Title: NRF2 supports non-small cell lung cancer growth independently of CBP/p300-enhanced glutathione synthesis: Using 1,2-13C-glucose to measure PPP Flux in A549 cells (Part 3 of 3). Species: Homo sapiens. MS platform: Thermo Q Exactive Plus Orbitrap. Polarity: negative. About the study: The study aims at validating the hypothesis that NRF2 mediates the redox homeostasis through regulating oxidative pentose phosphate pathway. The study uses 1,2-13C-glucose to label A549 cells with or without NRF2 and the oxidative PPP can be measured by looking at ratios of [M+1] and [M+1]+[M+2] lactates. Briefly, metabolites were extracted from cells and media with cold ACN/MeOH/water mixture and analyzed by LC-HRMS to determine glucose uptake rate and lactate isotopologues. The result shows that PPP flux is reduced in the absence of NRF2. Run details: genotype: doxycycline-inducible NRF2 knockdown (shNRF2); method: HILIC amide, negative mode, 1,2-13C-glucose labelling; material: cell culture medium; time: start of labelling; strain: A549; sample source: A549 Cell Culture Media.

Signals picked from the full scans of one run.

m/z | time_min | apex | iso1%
116.034 | 6.27 | 1.6e5 | -
99.019 | 6.27 | 1.6e5 | -
60.031 | 6.27 | 1.5e5 | -
121.040 | 6.27 | 1.1e5 | -
155.063 | 6.27 | 1.0e5 | -
154.061 | 6.27 | 8.2e4 | -
141.029 | 6.27 | 7.9e4 | -
116.933 | 6.28 | 3.3e5 | -
116.968 | 6.28 | 1.3e5 | -
173.031 | 6.28 | 8.6e4 | -
83.024 | 6.29 | 1.2e6 | 5
125.899 | 6.30 | 1.7e5 | -
116.886 | 6.30 | 1.2e5 | -
116.923 | 6.30 | 1.1e5 | -
172.949 | 6.30 | 8.7e4 | -
146.907 | 6.30 | 8.2e4 | -
60.001 | 6.30 | 1.5e5 | -
96.968 | 6.31 | 1.3e6 | -
116.969 | 6.31 | 9.7e4 | -
62.003 | 6.33 | 1.8e5 | -
76.969 | 6.33 | 1.3e5 | -
116.968 | 6.33 | 1.2e5 | -
155.063 | 6.33 | 1.0e5 | -
106.040 | 6.34 | 1.1e6 | 6
92.024 | 6.34 | 1.7e5 | -
134.035 | 6.34 | 1.5e5 | -
155.045 | 6.34 | 8.6e4 | -
61.985 | 6.34 | 1.5e5 | -
116.930 | 6.35 | 2.1e5 | -
110.024 | 6.35 | 8.9e4 | -
142.016 | 6.35 | 1.5e5 | -
388.561 | 6.36 | 1.0e5 | -
60.019 | 6.37 | 2.3e5 | -
125.899 | 6.37 | 1.6e5 | -
410.083 | 6.37 | 8.5e4 | -
137.026 | 6.38 | 8.1e4 | -
116.933 | 6.38 | 3.9e5 | -
61.971 | 6.38 | 1.9e5 | -
282.796 | 6.38 | 1.2e5 | -
172.883 | 6.38 | 8.5e4 | -
